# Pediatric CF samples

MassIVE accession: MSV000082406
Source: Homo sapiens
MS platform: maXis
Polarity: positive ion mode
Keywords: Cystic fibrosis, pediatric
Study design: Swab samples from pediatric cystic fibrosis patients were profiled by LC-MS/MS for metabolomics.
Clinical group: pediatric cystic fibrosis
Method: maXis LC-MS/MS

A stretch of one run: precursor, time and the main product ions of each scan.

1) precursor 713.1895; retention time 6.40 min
SHORT: 149.0591 337.0997 338.1077 371.0796 389.0886 397.1007 401.0788 402.0505 411.0554 420.0626
MEDIUM: 400.0772 418.0909
TALL: 399.0744 417.0840

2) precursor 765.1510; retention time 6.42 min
SHORT: 337.1042 371.0734 389.0891 452.0403 453.0387 471.0464
MEDIUM: 451.0355 470.0488
TALL: 469.0471

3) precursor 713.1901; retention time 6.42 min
SHORT: 149.0601 285.0644 337.1048 371.0743 389.0896 401.0792 402.0514 411.0585 418.0909 419.0864 420.0637
MEDIUM: 400.0779
TALL: 399.0731 417.0850

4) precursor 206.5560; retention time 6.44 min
SHORT: 107.0654 122.0746 124.0821 147.9813 161.9933 163.1019 166.0992 182.9930 199.0413
MEDIUM: 160.9892 179.0004 202.0128
TALL: 105.0341 197.0105

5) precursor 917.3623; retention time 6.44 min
SHORT: 435.0557 437.0569 453.0735 606.2519 622.1911 624.2582 649.3219 759.2046
MEDIUM: 604.2467 605.2460 622.2584 623.2593
TALL: 603.2432 621.2552

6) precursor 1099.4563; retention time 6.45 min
SHORT: 207.1349 257.1440 337.0982 418.2474 473.0263 490.9565 537.2871 558.2143 743.3595 790.1750 1039.4260 1095.5093
MEDIUM: 491.0280
TALL: 1099.4573

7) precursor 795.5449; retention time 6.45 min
SHORT: 133.0828 149.0595 184.0728 227.1257 334.0973 337.1095 337.2674 356.1453 421.1884 479.2595 481.1996 482.1965 483.2071
TALL: 795.5414

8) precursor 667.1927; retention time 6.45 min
SHORT: 149.0606 351.0814 351.1190 355.0781 355.2119 369.1891 391.2370 664.4223 665.4366
MEDIUM: 338.1054 354.0807 373.2237
TALL: 337.1035 353.0776

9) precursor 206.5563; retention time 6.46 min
SHORT: 71.9509 77.0383 106.0375 130.9765 147.9831 165.9927 184.0060 196.9796 199.0428
MEDIUM: 160.9889 178.9987 202.0134
TALL: 105.0339 197.0091

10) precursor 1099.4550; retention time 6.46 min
SHORT: 337.1016 338.1108 473.0175 473.2175 491.0986 492.0257 537.2854 718.3323 718.3594 1039.4280 1040.4197 1096.4828
MEDIUM: 491.0234
TALL: 1099.4557

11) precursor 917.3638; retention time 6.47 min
SHORT: 149.0595 425.3417 453.0711 590.1117 592.3618 599.2697 605.2461 623.2565 624.2585 627.0520
MEDIUM: 604.2510 622.2569
TALL: 603.2421 621.2552

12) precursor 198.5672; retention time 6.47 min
SHORT: 78.0413 101.0252 105.0573 111.1048 124.0831 145.0159 160.9859 173.0209 178.9993 189.0336
MEDIUM: 163.0292 181.0335 183.0336
TALL: 105.0335

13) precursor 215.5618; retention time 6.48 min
SHORT: 77.0398 105.0676 105.0840 117.0010 147.9820 165.9930 198.0141 208.0663
MEDIUM: 160.9911 178.9999 184.0047 202.0151
TALL: 105.0328 197.0119

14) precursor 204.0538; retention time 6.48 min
SHORT: 123.0487 144.0539 145.0345 177.0589 178.1330 198.0119 199.0388
MEDIUM: 147.9816 160.9914 165.9988 179.0004 202.0092
TALL: 105.0336 197.0107

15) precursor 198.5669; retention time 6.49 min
MEDIUM: 77.0476 95.0491 97.0605 106.0365 121.0607 131.0611 144.0206 165.9922 173.0189 179.0069 181.0321 182.0316
TALL: 105.0337 163.0249

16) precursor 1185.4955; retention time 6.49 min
SHORT: 140.0656 149.0951 179.1077 338.1102 443.2412 674.1826 745.3641 848.6326 860.9099 870.3618 957.3392 1125.4614
MEDIUM: 337.1043
TALL: 1185.5015

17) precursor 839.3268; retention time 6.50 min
SHORT: 177.1220 184.0845 337.1070 389.0982 527.2162 529.0219 534.0961 544.2253 545.2264 547.0490 837.4888
MEDIUM: 526.2195 543.2268
TALL: 525.2130

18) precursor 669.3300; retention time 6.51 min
SHORT: 149.0605 338.1057 339.1076 354.0812 355.0834 392.2403 666.4481
MEDIUM: 337.1045 355.2131 374.2286 391.2361 669.3297
TALL: 353.0771 373.2260

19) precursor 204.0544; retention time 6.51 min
SHORT: 92.9975 95.0623 108.0781 116.9988 160.0824 165.0553 165.9927
MEDIUM: 147.9852 160.9919 179.0007 184.0016 202.0152
TALL: 105.0323 197.0109

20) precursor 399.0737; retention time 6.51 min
SHORT: 97.0477 180.0054 184.0012 233.0370 233.1065 241.0315 285.0703 371.0850
MEDIUM: 105.0333 160.9926 179.0019
TALL: 149.0604 197.0102 215.0215

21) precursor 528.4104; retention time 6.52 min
SHORT: 105.0333 109.1003 149.0618 221.1357 227.0551 263.0821 267.0556 301.0976 319.0994 334.0940 335.0933 337.1010
TALL: 525.1716 526.1771

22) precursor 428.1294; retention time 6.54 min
SHORT: 181.0398 215.0226 245.0329 249.0400 267.0486 272.0702 285.0634 289.0549 307.0663 315.0733
MEDIUM: 149.0581 263.0459
TALL: 105.0332 271.0728

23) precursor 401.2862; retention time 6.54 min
SHORT: 105.0341 105.0513 108.0897 149.0609 160.9882 178.9978 197.0119 215.0257 216.0236 267.0521 285.0593 355.0923 355.2127
TALL: 401.2863

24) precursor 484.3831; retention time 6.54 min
SHORT: 106.0363 150.0632 311.0737 326.1090 329.0874 355.1042 356.1040 357.1009 357.2491 460.1267 461.1245
MEDIUM: 105.0340 459.1271
TALL: 149.0594

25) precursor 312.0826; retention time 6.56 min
MEDIUM: 105.0333
TALL: 149.0592

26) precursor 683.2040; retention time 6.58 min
SHORT: 149.0601 234.0825 335.0434 337.1026 338.1047 369.0617 371.0941 388.0756 405.0836 406.0838
MEDIUM: 354.1015 387.0760
TALL: 233.0782 353.0997

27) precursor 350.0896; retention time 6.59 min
SHORT: 122.0298 133.0888 150.0626 166.0572 167.0585 197.0141 215.0203 230.0713 285.0655
MEDIUM: 105.0337 121.0275
TALL: 149.0596 165.0551 233.0773

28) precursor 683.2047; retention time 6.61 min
SHORT: 227.1253 367.0990 369.1306 371.0972 371.1948 566.6315
MEDIUM: 337.1020 354.1067 369.0608 387.0714 388.0891 405.0848
TALL: 233.0773 353.0971

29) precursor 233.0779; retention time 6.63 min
SHORT: 97.9907 100.9911 102.0271 105.0310 106.9662 118.0668 128.0671 165.0046 175.1250 190.0828 190.1238 199.0608 227.0590
TALL: 101.0238

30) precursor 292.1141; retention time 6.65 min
MEDIUM: 95.0461 105.0244 149.0578 160.9883 181.0318 197.0124 216.0212 267.0570 285.0610 286.0636
TALL: 179.0042 193.0031 215.0210 249.0607

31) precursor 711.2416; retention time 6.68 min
SHORT: 163.0781 221.1362 246.0814 337.0649 395.1043 396.1191 401.1964 709.4581
MEDIUM: 149.0591 231.0615 338.1034 397.1228
TALL: 245.0782 337.1033

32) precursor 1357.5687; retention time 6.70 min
SHORT: 99.0883 158.9622 172.1045 221.1290 235.2002 281.1358 337.1079 653.4519 696.4224 779.4804 806.9718 965.2555
MEDIUM: 351.1217
TALL: 1357.5763

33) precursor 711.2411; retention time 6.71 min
SHORT: 149.0626 163.0722 177.1080 245.1333 246.0818 337.2495 351.1222 401.2103 709.4644
MEDIUM: 231.0622 338.1090 397.1234
TALL: 245.0758 337.1049

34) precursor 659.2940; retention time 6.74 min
SHORT: 119.0476 163.0759 227.1279 289.1181 323.1940 335.1268 337.1064 346.1830 347.1852 351.1175 352.1237
MEDIUM: 149.0582
TALL: 345.1778

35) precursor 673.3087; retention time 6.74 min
SHORT: 133.0861 149.0575 163.0758 227.1260 289.1176 346.1836 352.1184
MEDIUM: 351.1184
TALL: 345.1775

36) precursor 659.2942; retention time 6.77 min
SHORT: 89.0615 149.0592 163.0742 188.1053 215.0427 289.1191 331.1799 347.1772 351.1209
MEDIUM: 337.1020 346.1817
TALL: 345.1788

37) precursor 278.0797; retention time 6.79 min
SHORT: 149.0613 202.0162 250.0435
MEDIUM: 105.0346 113.0585 145.0146 160.9905 163.0298 178.9982 181.0385 197.0128 259.0472 267.0566
TALL: 215.0212

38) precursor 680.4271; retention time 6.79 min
MEDIUM: 175.0985 199.1245 210.1191 221.1414 232.1294 247.2047 283.1744 291.2317 365.1448 407.2048 451.2286
TALL: 133.0857 177.1106 351.1190

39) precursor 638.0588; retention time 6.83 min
MEDIUM: 121.0639 165.0900 166.0905 188.1021 210.1142 221.1371 247.2017 351.1172 407.2026 451.2290 495.2540
TALL: 133.0851 177.1111 291.2294

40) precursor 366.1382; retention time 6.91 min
SHORT: 77.0385 107.0395 163.0293 186.9647 223.0239 293.2166
MEDIUM: 160.9902 163.0742 164.0928 201.0083 219.0124 249.0578
TALL: 105.0327 366.1331

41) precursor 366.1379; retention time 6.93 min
SHORT: 139.0718 141.0706 145.0977 146.0807 192.0173 309.1480
MEDIUM: 106.0393 189.0065 215.0205 216.0336 219.0149 243.0966
TALL: 105.0337 366.1391

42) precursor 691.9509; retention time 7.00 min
MEDIUM: 89.0596 165.0905 175.0961 199.1237 221.1387 273.2225 292.2344 658.3885 658.8881 669.3735
TALL: 133.0852 177.1113 247.2031 291.2305

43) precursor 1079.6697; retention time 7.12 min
SHORT: 133.0843 177.1171 178.1186 221.1366 247.1987 335.2613 365.1283 733.3297 1074.7158 1075.7207 1076.7191 1077.4412 1077.7236
TALL: 1079.6724

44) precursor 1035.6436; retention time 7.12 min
SHORT: 133.0867 175.0915 291.2292 692.3185 693.3186 694.3181 709.3350 711.3392 1030.6892 1031.6827 1032.6971 1033.7069
MEDIUM: 691.3161
TALL: 1035.6421

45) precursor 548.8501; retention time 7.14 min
SHORT: 89.0585 121.0648 150.0628 177.1129 209.1157 291.2296 352.1458
MEDIUM: 105.0338 133.0850 193.0859 247.2057 351.1432
TALL: 149.0593 163.0757

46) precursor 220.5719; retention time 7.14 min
SHORT: 77.0402 106.0340 165.9934 184.0108 199.0462 202.0053 203.0140 216.0254 219.0112
MEDIUM: 160.9916 179.0021 197.0123
TALL: 105.0344 215.0211

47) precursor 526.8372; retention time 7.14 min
SHORT: 164.0774 293.1191 294.1184 365.1222 383.1337 384.1320 490.1620
MEDIUM: 105.0335 355.1386 488.1620 489.1588
TALL: 163.0749 354.1382 487.1583

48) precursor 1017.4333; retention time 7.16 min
SHORT: 677.2922 678.2872 679.3511 693.2980 694.2958 1015.6733
MEDIUM: 676.2887
TALL: 675.2859

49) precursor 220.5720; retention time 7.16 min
SHORT: 77.0405 161.9911 163.0773 179.9993 181.0067 184.0040 198.0096 202.0093 216.0312
MEDIUM: 160.9911 179.0007 197.0110
TALL: 105.0329 215.0211

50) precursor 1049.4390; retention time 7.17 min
SHORT: 603.2668 707.4285 709.2929 727.3028 728.3071 1049.4545
MEDIUM: 708.2961 725.2985 726.3019
TALL: 707.2904

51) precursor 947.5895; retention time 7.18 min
SHORT: 133.0858 163.0746 221.1355 291.2261 365.1331 409.3480 607.2988 607.4257 675.2772 926.6094 943.6298 944.6362 945.6031
TALL: 947.5897

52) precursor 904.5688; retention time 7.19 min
SHORT: 115.0795 134.0842 247.2019 365.1343 482.7170 599.0418 602.7645 662.2747 662.7709 782.3281 900.6059 901.6166 902.8700
TALL: 904.5664

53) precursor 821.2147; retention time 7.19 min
SHORT: 133.0873 163.0710 184.0742 366.1382 375.0441 376.0418 393.0534 480.0744 499.0779 817.5263
MEDIUM: 365.1354 479.0676 498.0800
TALL: 497.0787

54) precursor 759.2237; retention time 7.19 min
SHORT: 163.0734 381.0985 400.1129 418.0856 418.2199 756.4552 757.4529
MEDIUM: 399.1103 417.0746 436.0886 437.0852 756.9581
TALL: 184.0739 435.0873

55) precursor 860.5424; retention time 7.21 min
SHORT: 213.1095 223.1281 225.1214 365.1379 504.2747 515.1589 521.7493 559.2570 568.2321 619.2397 708.2741 856.5873 858.5043
TALL: 860.5403

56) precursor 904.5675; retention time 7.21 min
SHORT: 115.0760 134.0883 219.1214 365.1320 512.7178 542.2339 583.2112 602.2491 632.2590 632.7691 662.7987 722.7925 901.5656
TALL: 904.5656

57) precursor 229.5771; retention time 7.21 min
SHORT: 95.0486 106.0378 156.0562 179.9736 184.0051 198.0229 202.0139 216.0242 217.0257
MEDIUM: 105.0330 160.9899 179.0014 197.0105
TALL: 215.0224

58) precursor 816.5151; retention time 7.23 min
SHORT: 133.0876 181.0903 184.0789 265.1655 293.2164 366.1386 473.8184 479.0633 497.0688 497.0989 537.3885 812.5574 813.4999
TALL: 816.5134

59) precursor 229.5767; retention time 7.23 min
SHORT: 77.0380 77.0635 105.0709 163.0755 165.9907 179.0264 198.0137 202.0147 216.0257
MEDIUM: 160.9912 179.0004 197.0117
TALL: 105.0332 215.0213

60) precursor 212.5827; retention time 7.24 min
SHORT: 95.0847 98.9772 106.0371 135.0475 149.0609 165.0252 183.0281 184.0832 200.0464 201.0488
MEDIUM: 163.0237 181.0350
TALL: 105.0334 199.0438

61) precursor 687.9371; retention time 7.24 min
MEDIUM: 121.0641 163.0748 219.1260 221.1361 261.2208 265.1698 343.2168 684.4423 685.4368
TALL: 133.0846 177.1096 305.2450 365.1364 687.9340

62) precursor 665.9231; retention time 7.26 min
SHORT: 133.0884 177.1112 305.2496 367.1420 383.1306 645.3585 646.3649 647.3523 663.4547 664.3760
MEDIUM: 366.1392 663.3690
TALL: 365.1349

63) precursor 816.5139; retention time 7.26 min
SHORT: 133.0877 168.1085 175.0964 177.1117 349.2015 470.1823 471.2408 497.0808
MEDIUM: 184.0712 365.1350 366.1364 471.1370 472.1353
TALL: 816.5190

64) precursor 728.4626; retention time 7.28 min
SHORT: 133.0899 177.1116 298.1619 305.2431 366.1392 367.1402 382.1125 383.1114 385.2210 665.3228 725.3328 726.4572
MEDIUM: 365.1331
TALL: 728.4625

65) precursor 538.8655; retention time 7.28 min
MEDIUM: 89.0606 134.0901 163.0756 219.1216 221.1392 241.2154 242.2148 283.1719 362.1242 365.1324 536.8238 537.3345
TALL: 133.0851 177.1105

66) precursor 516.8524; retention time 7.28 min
MEDIUM: 89.0601 105.0341 195.0524 221.1400 249.0635 283.1679 370.1223 499.3706 503.1324
TALL: 133.0870 163.0754 173.0796 177.1105 289.1608

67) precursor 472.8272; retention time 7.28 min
MEDIUM: 89.0604 120.0928 121.0628 142.0900 167.0736 177.1074 188.1024 221.1367 292.1050 331.1744 425.1303
TALL: 133.0853 166.0889 471.1415

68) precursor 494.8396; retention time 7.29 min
MEDIUM: 89.0612 155.0989 166.0881 184.0759 265.1712 276.1523 289.1646 365.1440 471.2757 493.2229
TALL: 133.0871 177.1118 241.2148 493.3069

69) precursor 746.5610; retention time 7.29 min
SHORT: 178.1167 227.2378 729.5520
MEDIUM: 89.0606 221.1370 315.2865 365.1310 403.2776 743.4219 744.4301
TALL: 133.0844 177.1121 184.0718 746.5580

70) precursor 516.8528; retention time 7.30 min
MEDIUM: 89.0597 141.1657 144.0731 221.1349 227.1279 283.1710 289.1625 333.1871 362.1227 375.1991 391.1944
TALL: 133.0847 177.1097 310.1180

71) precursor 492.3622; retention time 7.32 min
SHORT: 87.0411 149.1339 221.1383 243.0920 265.1600 283.1765 377.2180 419.2310 481.2594
MEDIUM: 113.1329 117.0919 131.0696
TALL: 133.0870 177.1130

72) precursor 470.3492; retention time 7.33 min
SHORT: 149.0501 265.1578 289.1577 337.1070
MEDIUM: 221.1392 261.1051 279.1189 283.1423 377.2115 407.3389 421.2435 451.3637
TALL: 133.0858 177.1137

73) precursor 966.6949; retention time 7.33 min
SHORT: 89.0587 175.1276 265.1720 309.1935 579.2798 964.7231
MEDIUM: 117.0898 177.1141 221.1375 271.2623 949.6738 950.6705
TALL: 133.0852 966.6899

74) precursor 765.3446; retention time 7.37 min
SHORT: 133.0843 184.0720 291.2296 367.1401 424.2054 425.2054
MEDIUM: 366.1372 423.1975
TALL: 365.1342

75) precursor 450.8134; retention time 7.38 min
SHORT: 113.1342 221.1333 241.2167 283.0962 331.1491 375.2004 448.7676 449.2885
MEDIUM: 105.0334 133.0853 150.0623 177.1123 283.1724
TALL: 149.0603

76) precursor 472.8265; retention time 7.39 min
SHORT: 134.0904 193.0831 221.1364 240.1506 251.0501 269.0669 283.1719 289.1566 293.1626 333.1881
MEDIUM: 133.0849 149.0606 177.1124
TALL: 471.1385

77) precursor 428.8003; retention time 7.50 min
MEDIUM: 89.0584 166.0885 195.1231 221.1387 289.1566 324.3260 333.1887 375.1967 377.2097 393.2110 406.2587 427.2950
TALL: 133.0855 177.1098

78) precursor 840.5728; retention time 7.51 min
SHORT: 177.1129 178.1140 836.6255 837.6223
TALL: 840.5739

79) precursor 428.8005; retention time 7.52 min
MEDIUM: 117.0914 134.0881 149.0593 166.0915 283.1791 371.2231
TALL: 87.0426 89.0601 133.0880 177.1088 221.1382 333.1855 406.2564 411.3604

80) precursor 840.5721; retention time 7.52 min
SHORT: 177.1115 836.6210 837.6252
TALL: 840.5727

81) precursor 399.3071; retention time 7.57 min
SHORT: 99.0088 105.0335 113.0218 123.0073 141.0177 151.0031 169.0152 187.0240 197.0045 339.2220 349.1779 371.2090 397.2916
TALL: 399.3062

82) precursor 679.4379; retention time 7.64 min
SHORT: 338.1080 355.2191 357.2335 366.1363 367.1425 385.1773 498.3715 516.3850 635.3987 677.3455
MEDIUM: 337.1028 365.1374 677.4540
TALL: 679.4374

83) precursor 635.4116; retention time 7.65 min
SHORT: 184.0739 277.1014 304.1692 319.2133 337.0603 337.1016 338.1088 362.2357 365.1278 398.7755 592.3831 632.4166 633.4276
TALL: 635.4113

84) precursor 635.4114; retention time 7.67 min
SHORT: 109.1013 184.0722 185.0732 269.0976 321.1152 337.1056 338.1028 512.5723 575.4262 591.3818 617.4081 632.4244
MEDIUM: 633.4242
TALL: 635.4109

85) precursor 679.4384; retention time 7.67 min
SHORT: 184.0739 198.0997 263.1616 338.1084 366.1391 385.1733 415.1777 505.3551 620.4370 635.4241
MEDIUM: 337.1029 365.1346 677.4453
TALL: 679.4373

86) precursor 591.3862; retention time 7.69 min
SHORT: 105.0359 106.0478 120.0647 149.1309 185.1379 207.0483 285.0705 355.2771 365.1329 412.3421 547.3586 588.3988
MEDIUM: 589.3887
TALL: 591.3839

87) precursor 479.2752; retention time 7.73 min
SHORT: 89.0590 133.0845 147.0192 163.0154 177.1104 200.9934 220.0083 237.0149 275.0656 283.1732 293.0775
MEDIUM: 136.9996 191.0100
TALL: 219.0043

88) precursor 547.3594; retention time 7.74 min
SHORT: 247.1963 296.1901 319.1402 337.1065 357.2359 365.1559 417.7711 435.1921 459.3035 487.3492 503.3158 503.3461
TALL: 545.3673 547.3582

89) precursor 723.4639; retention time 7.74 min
SHORT: 147.0424 184.0713 189.1108 191.0663 266.7033 285.1707 355.2829 385.1767 418.1363 534.3315 679.4285 720.4345
MEDIUM: 721.4989
TALL: 723.4636

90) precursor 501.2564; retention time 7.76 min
SHORT: 81.0714 320.1344 444.3310
MEDIUM: 149.0586 215.0398 233.0507 327.1300 345.1479 371.1266 399.1855 445.1924 499.3453
TALL: 443.3293 501.2611

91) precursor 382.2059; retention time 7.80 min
MEDIUM: 147.1174 192.9579 210.9656 230.1540 277.0944 326.1411 326.9819 370.9658
TALL: 214.0174 228.9785 242.0482 270.0780 285.0399 298.1113
